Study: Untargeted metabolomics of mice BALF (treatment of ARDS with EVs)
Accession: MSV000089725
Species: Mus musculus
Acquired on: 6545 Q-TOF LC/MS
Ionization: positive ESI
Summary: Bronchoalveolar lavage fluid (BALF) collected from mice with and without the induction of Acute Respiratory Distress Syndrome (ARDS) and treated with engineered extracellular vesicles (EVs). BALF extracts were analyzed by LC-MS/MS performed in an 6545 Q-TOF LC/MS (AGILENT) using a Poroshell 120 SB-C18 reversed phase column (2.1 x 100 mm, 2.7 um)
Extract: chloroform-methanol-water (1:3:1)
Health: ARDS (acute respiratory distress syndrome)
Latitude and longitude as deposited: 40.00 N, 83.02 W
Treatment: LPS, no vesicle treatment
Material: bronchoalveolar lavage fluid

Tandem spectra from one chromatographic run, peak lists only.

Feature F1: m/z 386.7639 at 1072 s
74.0956: 2%
86.0954: 18%
87.0975: 3%
89.0564: 1%
109.0983: 2%
114.0766: 1%
125.0018: 2%
125.9981: 3%
131.1663: 1%
144.9930: 1%
145.1224: 2%
156.1719: 2%
162.9467: 5%
163.0187: 6%
243.1407: 2%
293.1766: 6%
294.1840: 2%
295.1964: 100%
295.2619: 3%
296.1989: 15%
354.1328: 2%

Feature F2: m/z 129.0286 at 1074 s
56.9424: 27%
56.9640: 9%
68.9830: 14%
70.9807: 2%
72.9344: 3%
73.0301: 2%
76.9266: 2%
76.9969: 25%
79.0151: 20%
83.0067: 4%
84.9621: 2%
97.0043: 100%
97.0495: 1%
100.9326: 5%
109.0246: 8%

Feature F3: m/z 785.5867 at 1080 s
369.3807: 4%
423.4989: 1%
462.3657: 1%
559.8929: 2%
657.3982: 2%
707.3264: 2%
729.8594: 8%
749.7416: 8%
749.8397: 1%
752.0912: 4%
759.5128: 4%
762.2637: 1%
762.6854: 2%
763.7700: 1%
769.1963: 3%
774.5060: 5%
774.5696: 6%
774.6595: 1%
775.9565: 1%
776.1706: 4%
777.1183: 1%
778.5333: 1%
781.5162: 1%
782.8423: 4%
783.8228: 8%
783.9608: 1%
785.5881: 100%

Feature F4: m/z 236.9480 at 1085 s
68.9404: 23%
70.9759: 6%
76.9322: 2%
84.9594: 79%
114.9885: 32%
130.8856: 47%
130.9378: 1%
156.8702: 13%
160.8993: 15%
160.9662: 4%
172.9298: 24%
173.1317: 6%
174.9469: 12%
188.9300: 23%
190.8570: 7%
190.9399: 49%
192.9384: 100%
200.9599: 54%
204.9863: 22%
216.9420: 6%
218.1548: 18%
218.9329: 39%

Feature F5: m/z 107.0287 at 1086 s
50.9708: 6%
59.0074: 20%
63.0014: 11%
66.9819: 3%
67.0405: 2%
74.9310: 100%
74.9731: 6%
75.0025: 29%
77.0030: 4%
77.0211: 1%
79.0555: 4%
88.9514: 3%
89.0197: 14%

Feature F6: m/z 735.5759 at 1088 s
60.0807: 2%
86.0966: 2%
125.9994: 2%
184.0740: 100%
185.0773: 13%
186.0764: 2%
240.1518: 2%
257.1614: 1%
333.1734: 2%
344.2287: 1%
418.7444: 2%
461.7296: 1%
571.3492: 1%
735.5730: 12%

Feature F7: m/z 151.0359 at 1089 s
82.8773: 1%
82.9470: 2%
82.9596: 1%
84.9590: 4%
86.9633: 1%
104.9632: 5%
104.9906: 2%
118.9310: 1%
118.9902: 12%
119.0063: 7%
120.9904: 1%
123.0100: 1%
132.9609: 1%
133.0247: 29%
134.9502: 7%
151.0361: 100%

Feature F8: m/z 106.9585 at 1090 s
59.0071: 51%
68.9801: 3%
74.9309: 80%
74.9753: 1%
75.0022: 100%
77.0153: 8%
85.9615: 4%
88.9533: 5%
89.0182: 12%
91.9584: 4%

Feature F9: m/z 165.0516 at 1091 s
86.9565: 6%
88.9697: 8%
100.9313: 8%
100.9485: 1%
101.0057: 7%
117.0293: 7%
119.9477: 3%
132.9028: 36%
132.9583: 95%
132.9819: 11%
133.0298: 12%
134.9422: 2%
135.0018: 1%
146.9698: 5%
147.0022: 1%
147.0398: 32%
151.0356: 4%
151.0492: 1%
155.8997: 12%
155.9758: 6%
165.0512: 100%

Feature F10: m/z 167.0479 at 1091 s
84.9595: 5%
88.9538: 11%
90.9678: 4%
95.0097: 3%
102.9410: 3%
103.0059: 4%
105.0090: 4%
105.0336: 3%
116.9575: 9%
119.0637: 2%
120.9823: 2%
123.0499: 10%
134.9598: 68%
135.0206: 3%
135.0463: 1%
137.0405: 2%
138.9764: 6%
149.0077: 8%
157.9477: 7%
158.1658: 2%
167.0481: 100%

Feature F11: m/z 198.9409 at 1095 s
56.9417: 1%
72.9360: 8%
74.9307: 6%
84.9594: 100%
85.0009: 1%
85.0264: 1%
88.9515: 11%
116.9313: 4%
124.9404: 12%
134.9404: 3%
134.9758: 15%
135.0188: 10%
136.9874: 13%
137.0354: 3%
148.9265: 3%
148.9466: 10%
148.9794: 1%
150.9629: 14%
151.0003: 13%
151.8839: 1%
152.9527: 6%
166.9512: 4%
166.9940: 9%
167.0455: 9%
168.9999: 2%

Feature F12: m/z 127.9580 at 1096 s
58.9603: 33%
58.9761: 7%
81.9514: 27%
94.9555: 19%
98.9916: 19%
99.9354: 100%
99.9749: 3%
109.0202: 20%
110.0054: 9%
110.0293: 52%
111.9447: 89%
111.9975: 6%
127.9544: 55%

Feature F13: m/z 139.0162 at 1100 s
74.9319: 26%
74.9642: 2%
77.0153: 8%
91.0326: 3%
92.9450: 7%
94.9614: 4%
100.9704: 3%
106.9271: 3%
106.9581: 100%
107.0301: 48%
107.8910: 1%
108.1114: 1%
111.9383: 2%
116.9653: 7%
121.0033: 8%
121.0433: 31%
124.9142: 8%
125.0410: 4%
125.9590: 3%
128.9614: 7%
139.0155: 85%

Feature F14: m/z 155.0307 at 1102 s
95.0107: 5%
106.9545: 1%
122.9293: 11%
122.9713: 3%
123.0041: 100%
123.0606: 1%
124.9397: 3%
124.9642: 3%
129.9495: 1%
137.0332: 5%
155.0311: 55%

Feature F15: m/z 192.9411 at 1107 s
82.9500: 5%
84.9585: 9%
137.9197: 4%
146.9789: 5%
160.9512: 6%
160.9622: 5%
160.9849: 5%
161.0202: 15%
172.9317: 2%
174.9957: 11%
179.0311: 5%
192.9408: 100%

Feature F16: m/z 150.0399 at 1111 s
55.9355: 3%
84.9602: 18%
85.9639: 19%
87.9607: 20%
88.9540: 8%
89.9406: 2%
100.1168: 2%
102.9473: 61%
103.9551: 7%
104.9624: 24%
114.0722: 5%
115.9534: 4%
116.9874: 13%
117.0172: 2%
117.9394: 9%
117.9720: 100%
117.9880: 50%
118.9256: 1%
118.9828: 6%
119.0000: 1%
119.0370: 2%
119.9508: 34%
119.9863: 84%
120.0184: 10%
121.0085: 6%
121.9520: 1%
132.0292: 28%
133.0305: 5%
140.9329: 6%
150.0395: 89%

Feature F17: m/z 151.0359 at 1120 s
56.9338: 1%
59.0305: 3%
73.0076: 3%
74.9502: 3%
75.0003: 1%
84.9593: 8%
86.9605: 18%
88.9133: 5%
88.9669: 4%
88.9991: 21%
92.9973: 4%
94.9478: 2%
100.9532: 2%
101.0092: 3%
102.9250: 2%
103.0151: 100%
103.0676: 1%
105.0039: 1%
108.9665: 1%
118.9441: 6%
118.9651: 1%
119.0081: 5%
122.0721: 2%
129.9732: 2%
132.9025: 3%
132.9872: 3%
133.0266: 33%

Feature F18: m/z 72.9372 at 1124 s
55.0542: 42%
55.9341: 10%
56.0222: 10%
56.9651: 29%
57.0678: 9%
72.9386: 100%

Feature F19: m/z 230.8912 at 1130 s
84.9606: 100%
85.0170: 6%
88.9547: 19%
120.9485: 18%
124.9404: 48%
124.9651: 25%
150.9583: 21%
152.9009: 19%
156.8876: 63%
157.0101: 7%
157.1336: 4%
158.8883: 16%
159.0107: 11%
164.9871: 28%
166.9372: 21%
166.9601: 22%
166.9982: 14%
168.8693: 8%
168.9197: 13%
170.9610: 29%
179.2026: 2%
180.8801: 5%
180.9740: 39%
181.0118: 35%
181.1186: 2%
182.1678: 3%
182.9014: 28%
182.9381: 20%
184.8804: 17%
184.9083: 19%
196.9882: 10%
198.8662: 16%
198.9392: 74%
212.1297: 15%
212.9460: 33%
213.0218: 13%

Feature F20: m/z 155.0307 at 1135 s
56.9913: 3%
62.9824: 3%
64.9974: 20%
75.0014: 1%
76.9973: 27%
84.9584: 8%
90.9033: 21%
90.9619: 1%
92.9917: 11%
95.0082: 100%
95.8924: 2%
96.9390: 4%
104.9305: 7%
106.9554: 9%
108.9124: 3%
109.0999: 3%
110.9738: 5%
118.9203: 20%
119.0068: 1%
122.9288: 13%
122.9506: 4%
123.0021: 16%
124.9659: 20%
134.0940: 4%
134.8927: 3%
134.9422: 4%
136.9308: 30%
137.0073: 3%
140.9578: 1%
142.9770: 5%
144.9376: 6%
146.9139: 3%

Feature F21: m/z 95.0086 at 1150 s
75.0044: 13%
76.9605: 2%
76.9981: 20%
77.0303: 1%
77.0791: 1%
92.9914: 8%
95.0085: 100%

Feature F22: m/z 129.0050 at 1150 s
55.0538: 2%
55.9344: 4%
56.9425: 62%
68.9814: 30%
72.9359: 14%
76.9975: 10%
79.0128: 19%
83.0084: 8%
84.9597: 16%
85.0130: 13%
88.9523: 5%
90.9022: 6%
92.9513: 5%
94.9835: 1%
96.9404: 13%
97.0043: 100%
97.0543: 1%
97.1214: 2%
100.9323: 6%
100.9537: 3%
105.0026: 4%
109.0214: 3%
118.9185: 4%

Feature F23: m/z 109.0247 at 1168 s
58.9531: 6%
60.9839: 2%
76.9265: 6%
76.9967: 2%
79.0142: 22%
80.9917: 16%
81.0246: 1%
86.9528: 3%
90.9787: 13%
95.0095: 5%
99.9785: 10%
109.0250: 100%

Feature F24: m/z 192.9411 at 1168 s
84.9592: 2%
98.9453: 6%
121.0056: 2%
146.9374: 12%
148.9156: 9%
156.9663: 3%
160.8870: 5%
161.0244: 5%
165.8999: 9%
165.9344: 1%
174.9697: 17%
174.9985: 16%
190.9975: 9%
192.9402: 100%

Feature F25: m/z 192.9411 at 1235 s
73.9358: 1%
84.9601: 100%
84.9967: 1%
87.0412: 4%
91.0555: 7%
100.9305: 16%
100.9921: 12%
102.9684: 12%
107.0887: 11%
107.1077: 2%
128.9387: 12%
128.9663: 10%
132.9095: 2%
132.9896: 25%
144.9258: 6%
146.9365: 12%
146.9982: 2%
155.9143: 4%
156.9704: 1%
157.0226: 1%
160.9840: 4%
172.9380: 6%
174.9980: 5%
192.9416: 7%

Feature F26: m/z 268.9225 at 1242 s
83.0227: 13%
84.9606: 23%
116.9316: 6%
134.9401: 9%
152.9774: 5%
164.9780: 25%
172.9365: 14%
176.9108: 11%
184.9268: 8%
194.9139: 16%
198.9342: 2%
199.9092: 28%
200.9239: 11%
203.9513: 10%
204.9084: 39%
205.8155: 3%
205.9084: 8%
205.9516: 4%
208.8329: 13%
209.8716: 4%
211.8821: 4%
215.8856: 19%
218.8968: 12%
218.9320: 35%
218.9874: 6%
222.9149: 31%
223.0426: 6%
230.9198: 7%
232.8672: 11%
232.9054: 16%
232.9485: 10%
236.9022: 14%
239.8958: 7%
240.8830: 3%
250.9141: 100%
251.0891: 3%

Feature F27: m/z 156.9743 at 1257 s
84.9602: 16%
84.9849: 1%
85.0041: 1%
87.9415: 5%
96.9954: 9%
97.0123: 2%
98.9843: 13%
99.0038: 2%
100.9956: 9%
119.0182: 2%
120.9565: 9%
124.9618: 11%
125.0098: 1%
138.9429: 5%
138.9652: 45%
139.0052: 1%
156.9754: 100%

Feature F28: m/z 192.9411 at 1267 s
84.9585: 6%
118.9425: 5%
124.0714: 3%
128.9581: 10%
146.9385: 6%
146.9749: 19%
156.9286: 1%
161.0204: 13%
164.9637: 3%
174.9288: 3%
174.9678: 10%
174.9986: 23%
176.0244: 1%
178.9457: 2%
183.8931: 10%
192.9403: 100%

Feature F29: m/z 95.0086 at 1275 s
62.9479: 2%
62.9837: 2%
76.9977: 21%
84.9626: 10%
84.9862: 1%
84.9981: 1%
92.9932: 23%
95.0087: 100%

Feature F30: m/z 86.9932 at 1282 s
56.9448: 2%
68.9826: 83%
69.0155: 2%
84.9604: 1%
86.9931: 100%
